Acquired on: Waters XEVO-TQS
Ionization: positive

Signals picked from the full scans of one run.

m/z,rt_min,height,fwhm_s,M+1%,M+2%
101.908,3.26,3.7e6,14,-,-
117.653,3.26,3.7e6,17,-,-
191.195,3.26,3.4e6,12,-,-
97.684,3.26,3.2e6,23,-,-
117.461,3.26,2.6e6,10,-,-
60.497,3.28,4.0e6,12,-,-
164.313,3.28,3.1e6,11,-,-
127.702,3.28,3.1e6,9,-,-
219.166,3.28,2.5e6,9,-,-
194.140,3.29,3.9e6,31,-,-
193.691,3.29,3.3e6,12,-,-
101.972,3.29,3.1e6,26,-,-
98.324,3.31,3.8e6,12,-,-
162.329,3.31,3.0e6,6,-,-
101.844,3.31,2.9e6,9,-,-
127.894,3.33,3.7e6,12,-,-
111.317,3.33,3.5e6,22,-,-
191.003,3.33,3.2e6,4,-,-
149.784,3.33,3.1e6,10,-,-
101.652,3.33,2.8e6,12,-,-
190.875,3.34,4.0e6,55,-,-
104.148,3.34,3.3e6,11,-,-
147.544,3.34,2.7e6,6,-,-
133.591,3.36,4.0e6,15,-,-
147.864,3.36,3.7e6,7,-,-
112.981,3.36,3.2e6,8,-,-
177.306,3.36,2.7e6,9,-,-
193.307,3.38,3.6e6,24,-,-
102.036,3.38,2.8e6,13,-,-
184.283,3.39,3.7e6,10,-,-
199.068,3.39,3.3e6,22,-,-
144.024,3.39,2.9e6,12,-,-
165.273,3.41,3.6e6,21,-,-
190.811,3.41,3.5e6,10,-,-
176.410,3.41,3.4e6,11,-,-
130.902,3.41,3.2e6,9,-,-
218.974,3.43,4.0e6,22,-,-
218.717,3.43,4.0e6,9,-,-
87.635,3.43,3.2e6,5,-,-
172.954,3.43,2.8e6,10,-,-
101.716,3.43,2.7e6,12,-,-
88.083,3.44,3.9e6,10,-,-
128.150,3.44,3.8e6,8,-,-
193.628,3.44,3.6e6,16,-,-
147.800,3.44,3.5e6,18,-,-
124.118,3.46,3.9e6,13,-,-
88.147,3.46,3.8e6,74,-,-
141.015,3.46,3.6e6,6,-,-
198.812,3.46,3.5e6,16,-,-
199.324,3.46,2.5e6,7,-,-
143.063,3.48,3.8e6,41,-,-
118.229,3.48,3.1e6,8,-,-
118.165,3.49,4.0e6,18,-,-
143.127,3.51,3.7e6,33,-,-
60.497,3.51,3.2e6,19,-,-
127.766,3.51,3.1e6,23,-,-
198.876,3.53,3.8e6,38,-,-
190.555,3.53,3.6e6,6,-,-
111.317,3.53,3.5e6,12,-,-
117.653,3.53,3.5e6,18,-,-
149.656,3.53,2.7e6,13,-,-
150.040,3.53,2.5e6,10,-,-
148.376,3.54,3.6e6,44,-,-
141.399,3.54,3.3e6,43,-,-
149.784,3.54,3.1e6,11,-,-
282.979,3.54,3.0e6,9,-,-
282.915,3.56,3.4e6,16,-,-
117.717,3.56,3.4e6,10,-,-
191.003,3.56,3.3e6,12,-,-
87.379,3.56,2.8e6,8,-,-
101.780,3.56,2.8e6,10,-,-
140.951,3.56,2.6e6,12,-,-
102.100,3.58,3.3e6,13,-,-
141.079,3.58,3.1e6,12,-,-
123.606,3.58,2.8e6,17,-,-
147.864,3.61,3.8e6,14,-,-
149.272,3.61,3.6e6,32,-,-
127.958,3.63,3.9e6,20,-,-
134.487,3.63,3.4e6,8,-,-
219.166,3.63,3.3e6,7,-,-
98.132,3.63,3.2e6,12,-,-
140.823,3.63,3.0e6,10,-,-
97.556,3.63,2.9e6,11,-,-
282.659,3.63,2.7e6,6,-,-
118.037,3.64,3.7e6,8,-,-
118.934,3.64,3.6e6,18,-,-
101.844,3.64,3.4e6,15,-,-
198.684,3.64,3.0e6,14,-,-
127.830,3.66,3.7e6,27,-,-
102.036,3.66,3.2e6,8,-,-
218.717,3.68,3.5e6,16,-,-
301.220,3.68,3.4e6,5,-,-
198.748,3.68,3.4e6,10,-,-
117.589,3.68,3.4e6,21,-,-
147.608,3.68,3.0e6,8,-,-
179.098,3.68,2.8e6,9,-,-
87.827,3.69,3.8e6,52,-,-
132.887,3.69,2.9e6,10,-,-
123.862,3.71,3.9e6,14,-,-
183.451,3.71,3.8e6,30,-,-
140.375,3.71,3.5e6,14,-,-
219.038,3.71,3.4e6,24,-,-
149.976,3.71,3.3e6,17,-,-
147.480,3.71,2.9e6,9,-,-
149.848,3.71,2.9e6,10,-,-
97.940,3.73,4.0e6,43,-,-
101.908,3.73,3.9e6,20,-,-
97.876,3.73,3.9e6,31,-,-
115.733,3.73,3.1e6,14,-,-
147.992,3.73,2.9e6,10,-,-
129.878,3.74,3.1e6,11,-,-
282.851,3.76,3.8e6,12,-,-
87.955,3.76,3.6e6,53,-,-
134.807,3.76,3.5e6,5,-,-
147.800,3.76,3.4e6,12,-,-
95.380,3.76,3.1e6,20,-,-
118.229,3.76,2.9e6,14,-,-
132.119,3.76,2.7e6,7,-,-
118.742,3.78,3.7e6,13,-,-
165.273,3.78,3.4e6,14,-,-
127.894,3.78,3.3e6,16,-,-
124.182,3.78,3.1e6,13,-,-
118.613,3.78,2.8e6,16,-,-
177.306,3.78,2.7e6,7,-,-
194.204,3.78,2.6e6,9,-,-
193.884,3.81,3.6e6,7,-,-
98.004,3.81,3.5e6,20,-,-
101.972,3.81,3.2e6,8,-,-
198.940,3.83,3.7e6,41,-,-
123.798,3.83,3.5e6,25,-,-
133.719,3.83,3.3e6,11,-,-
117.781,3.83,3.2e6,11,-,-
118.806,3.83,2.7e6,8,-,-
193.948,3.84,3.3e6,26,-,-
193.691,3.86,3.9e6,46,-,-
61.201,3.86,3.7e6,31,-,-
199.004,3.86,3.6e6,38,-,-
130.070,3.86,3.3e6,6,-,-
301.220,3.86,2.7e6,7,-,-
132.183,3.88,3.2e6,14,-,-
133.847,3.89,4.0e6,68,-,-
218.974,3.89,4.0e6,19,-,-
55.760,3.89,3.8e6,12,-,-
128.086,3.89,3.6e6,14,-,-
129.942,3.89,2.9e6,15,-,-
99.924,3.89,2.9e6,6,-,-
130.646,3.89,2.8e6,4,-,-
99.988,3.91,3.4e6,10,-,-
123.670,3.91,3.3e6,9,-,-
218.782,3.93,3.6e6,37,-,-
102.036,3.93,3.4e6,21,-,-
133.463,3.93,3.3e6,18,-,-
123.606,3.93,3.1e6,8,-,-
115.733,3.93,2.8e6,8,-,-
142.679,3.94,4.0e6,31,-,-
127.894,3.94,3.7e6,6,-,-
194.780,3.94,3.7e6,9,-,-
142.551,3.94,3.7e6,50,-,-
184.283,3.94,3.4e6,36,-,-
198.812,3.94,3.3e6,14,-,-
190.747,3.94,3.3e6,8,-,-
134.167,3.96,3.7e6,31,-,-
127.958,3.96,3.6e6,15,-,-
143.063,3.96,3.3e6,28,-,-
103.700,3.96,2.9e6,7,-,-
218.846,3.96,2.7e6,6,-,-
88.211,3.98,2.9e6,6,-,-
133.591,3.99,3.9e6,46,-,-
142.615,3.99,3.7e6,36,-,-
97.684,3.99,3.6e6,21,-,-
127.830,4.01,3.8e6,34,-,-
191.003,4.01,3.8e6,29,-,-
118.229,4.01,3.2e6,17,-,-
131.799,4.01,2.9e6,7,-,-
131.094,4.01,2.9e6,9,-,-
97.620,4.01,2.8e6,9,-,-
96.404,4.01,2.7e6,15,-,-
147.992,4.03,3.4e6,24,-,-
191.067,4.03,3.0e6,9,-,-
74.962,4.03,2.9e6,8,-,-
179.098,4.03,2.7e6,7,-,-
98.068,4.04,3.7e6,22,-,-
190.875,4.04,3.1e6,24,-,-
130.070,4.06,3.7e6,14,-,-
190.683,4.06,3.6e6,17,-,-
147.544,4.06,3.4e6,10,-,-
124.118,4.06,3.3e6,18,-,-
282.723,4.06,2.7e6,10,-,-
99.988,4.08,4.0e6,13,-,-
193.884,4.08,3.8e6,45,-,-
127.702,4.08,3.1e6,13,-,-
56.016,4.08,2.7e6,8,-,-
123.926,4.09,4.0e6,9,-,-
117.717,4.09,3.8e6,22,-,-
124.054,4.09,3.3e6,10,-,-
123.990,4.09,3.3e6,9,-,-
119.062,4.09,3.1e6,13,-,-
149.848,4.13,4.0e6,20,-,-
97.812,4.13,3.6e6,29,-,-
198.748,4.13,3.5e6,20,-,-
118.806,4.13,3.2e6,6,-,-
133.463,4.13,3.0e6,10,-,-
116.053,4.13,2.7e6,8,-,-
123.798,4.14,3.5e6,10,-,-
87.699,4.14,3.2e6,16,-,-
105.876,4.14,2.9e6,11,-,-
193.564,4.16,3.4e6,18,-,-
60.497,4.16,3.1e6,17,-,-
130.646,4.16,2.4e6,5,-,-
111.317,4.18,3.8e6,14,-,-
130.966,4.18,3.5e6,24,-,-
118.998,4.18,3.2e6,11,-,-
118.613,4.18,2.9e6,14,-,-
183.451,4.19,3.6e6,19,-,-
88.019,4.19,3.5e6,18,-,-
97.876,4.19,3.4e6,24,-,-
218.654,4.19,3.1e6,27,-,-
115.861,4.19,3.1e6,12,-,-
127.766,4.21,3.6e6,27,-,-
97.236,4.23,3.9e6,9,-,-
140.887,4.23,2.8e6,7,-,-
147.544,4.23,2.6e6,8,-,-
282.595,4.24,3.8e6,12,-,-
101.844,4.24,3.3e6,17,-,-
143.896,4.24,3.0e6,23,-,-
176.538,4.26,4.0e6,18,-,-
142.871,4.26,3.9e6,33,-,-
100.052,4.26,3.0e6,10,-,-
147.736,4.26,2.9e6,5,-,-
143.127,4.26,2.8e6,15,-,-
144.088,4.26,2.7e6,14,-,-
118.934,4.28,4.0e6,31,-,-
180.378,4.29,3.7e6,29,-,-
282.787,4.29,3.7e6,5,-,-
127.894,4.29,3.4e6,21,-,-
141.399,4.29,3.3e6,5,-,-
149.272,4.29,2.7e6,15,-,-
99.796,4.31,3.2e6,10,-,-
124.118,4.31,2.9e6,8,-,-
128.214,4.31,2.8e6,8,-,-
131.991,4.31,2.8e6,5,-,-
283.043,4.33,3.2e6,9,-,-
199.132,4.33,2.8e6,5,-,-
134.167,4.34,3.1e6,19,-,-
131.927,4.34,3.0e6,13,-,-
282.851,4.36,4.0e6,25,-,-
61.201,4.36,3.4e6,14,-,-
55.888,4.36,3.1e6,17,-,-
165.273,4.38,3.6e6,8,-,-
98.004,4.38,3.4e6,24,-,-
193.820,4.38,3.4e6,12,-,-
118.998,4.38,3.0e6,12,-,-
102.036,4.39,4.0e6,17,-,-
195.036,4.39,3.2e6,9,-,-
140.951,4.39,2.6e6,8,-,-
198.812,4.41,3.8e6,21,-,-
282.723,4.41,3.8e6,4,-,-
140.887,4.41,3.1e6,9,-,-
61.265,4.43,3.8e6,13,-,-
74.322,4.43,3.3e6,20,-,-
123.542,4.43,3.3e6,8,-,-
194.012,4.43,3.3e6,16,-,-
105.940,4.43,2.8e6,10,-,-
218.974,4.44,3.7e6,33,-,-
283.043,4.44,3.7e6,33,-,-
143.127,4.44,3.4e6,21,-,-
184.283,4.44,3.0e6,7,-,-
119.126,4.44,3.0e6,17,-,-
115.797,4.44,2.9e6,10,-,-
134.871,4.44,2.7e6,9,-,-
282.979,4.44,2.7e6,5,-,-
300.516,4.46,4.0e6,93,-,-
131.863,4.46,3.2e6,12,-,-
147.864,4.46,2.9e6,4,-,-
144.024,4.46,2.7e6,10,-,-
191.003,4.48,3.8e6,16,-,-
119.062,4.48,3.3e6,13,-,-
87.699,4.48,3.1e6,8,-,-
219.038,4.48,3.1e6,15,-,-
123.670,4.49,3.7e6,11,-,-
123.862,4.49,3.6e6,33,-,-
218.910,4.49,3.6e6,18,-,-
194.076,4.49,3.3e6,18,-,-
99.988,4.49,3.2e6,6,-,-
148.056,4.49,2.8e6,10,-,-
219.166,4.51,3.9e6,8,-,-
123.926,4.51,3.6e6,11,-,-
118.870,4.51,3.5e6,13,-,-
97.812,4.51,3.4e6,20,-,-
115.861,4.51,2.4e6,4,-,-
133.655,4.53,4.0e6,37,-,-
115.925,4.53,3.3e6,5,-,-
178.842,4.53,3.1e6,13,-,-
193.628,4.53,3.0e6,9,-,-
198.876,4.56,3.6e6,25,-,-
190.619,4.56,3.4e6,6,-,-
101.908,4.56,3.3e6,8,-,-
97.684,4.56,2.7e6,8,-,-
104.148,4.56,2.5e6,7,-,-
87.763,4.58,3.6e6,36,-,-
198.684,4.58,3.4e6,25,-,-
128.022,4.58,3.2e6,9,-,-
140.759,4.58,2.9e6,7,-,-
124.054,4.58,2.8e6,12,-,-
142.231,4.59,3.9e6,55,-,-
219.102,4.59,3.8e6,21,-,-
127.702,4.59,3.7e6,6,-,-
143.063,4.59,3.7e6,36,-,-
282.979,4.59,3.2e6,6,-,-
282.787,4.59,2.7e6,11,-,-
200.220,4.61,4.0e6,47,-,-
117.781,4.61,3.4e6,10,-,-
190.811,4.61,3.2e6,8,-,-
147.736,4.61,3.1e6,10,-,-
101.844,4.61,2.5e6,9,-,-
88.147,4.63,3.8e6,35,-,-
147.608,4.63,3.6e6,16,-,-
133.527,4.63,3.5e6,17,-,-
300.452,4.63,3.3e6,16,-,-
177.306,4.63,3.1e6,22,-,-
142.487,4.63,3.1e6,8,-,-
130.838,4.63,2.9e6,11,-,-
130.966,4.63,2.8e6,14,-,-
183.451,4.65,4.0e6,52,-,-
198.940,4.65,3.9e6,34,-,-
147.800,4.65,3.2e6,8,-,-
127.958,4.65,3.2e6,6,-,-
141.015,4.65,3.2e6,13,-,-
88.083,4.65,3.2e6,16,-,-
112.981,4.65,3.2e6,7,-,-
97.620,4.65,3.1e6,9,-,-
143.768,4.65,2.9e6,16,-,-
142.807,4.66,3.7e6,41,-,-
194.204,4.66,3.5e6,10,-,-
124.118,4.66,3.4e6,25,-,-
100.116,4.68,3.9e6,9,-,-
123.606,4.68,3.2e6,10,-,-
194.140,4.68,2.9e6,22,-,-
162.329,4.68,2.9e6,10,-,-
147.544,4.68,2.6e6,8,-,-
60.497,4.70,3.7e6,69,-,-
115.989,4.70,2.6e6,9,-,-
87.379,4.71,3.8e6,16,-,-
127.766,4.71,3.7e6,16,-,-
87.763,4.71,3.7e6,10,-,-
128.214,4.71,3.0e6,7,-,-
106.068,4.71,2.8e6,5,-,-
105.812,4.73,3.4e6,8,-,-
218.846,4.75,3.5e6,9,-,-
97.812,4.75,3.4e6,19,-,-
97.236,4.75,3.1e6,5,-,-
98.132,4.76,3.7e6,10,-,-
218.590,4.76,3.3e6,8,-,-
97.684,4.76,3.2e6,7,-,-
141.399,4.78,3.8e6,9,-,-
97.748,4.78,3.6e6,56,-,-
218.717,4.78,3.5e6,36,-,-
198.812,4.80,3.4e6,16,-,-
199.068,4.80,3.2e6,9,-,-
99.860,4.81,2.9e6,6,-,-
130.838,4.81,2.4e6,5,-,-
190.875,4.83,3.6e6,13,-,-
150.040,4.83,3.3e6,13,-,-
123.670,4.83,3.3e6,9,-,-
282.851,4.83,3.2e6,12,-,-
282.787,4.83,3.2e6,13,-,-
282.723,4.83,3.1e6,8,-,-
118.229,4.83,3.0e6,7,-,-
190.747,4.85,3.7e6,13,-,-
180.378,4.85,3.4e6,17,-,-
140.631,4.86,3.2e6,10,-,-
143.191,4.86,3.0e6,9,-,-
88.083,4.86,2.9e6,7,-,-
143.127,4.88,4.0e6,7,-,-
87.635,4.88,3.5e6,10,-,-
61.201,4.88,3.5e6,49,-,-
98.196,4.88,3.2e6,11,-,-
127.894,4.88,3.2e6,6,-,-
117.589,4.88,3.0e6,5,-,-
131.991,4.88,3.0e6,10,-,-
128.022,4.88,3.0e6,9,-,-
97.876,4.90,3.8e6,6,-,-
134.807,4.90,3.7e6,12,-,-
115.797,4.90,3.6e6,10,-,-
194.012,4.90,3.5e6,7,-,-
117.781,4.90,3.4e6,35,-,-
101.972,4.90,3.1e6,18,-,-
194.076,4.91,3.8e6,23,-,-
123.926,4.91,3.7e6,25,-,-
123.734,4.91,3.2e6,8,-,-
123.990,4.91,3.1e6,5,-,-
133.527,4.93,3.3e6,32,-,-
199.068,4.95,4.0e6,8,-,-
133.591,4.95,3.9e6,53,-,-
283.107,4.95,3.3e6,6,-,-
190.747,4.95,3.2e6,13,-,-
133.783,4.96,4.0e6,98,-,-
282.659,4.96,3.8e6,24,-,-
190.811,4.96,3.5e6,33,-,-
194.204,4.98,4.0e6,9,-,-
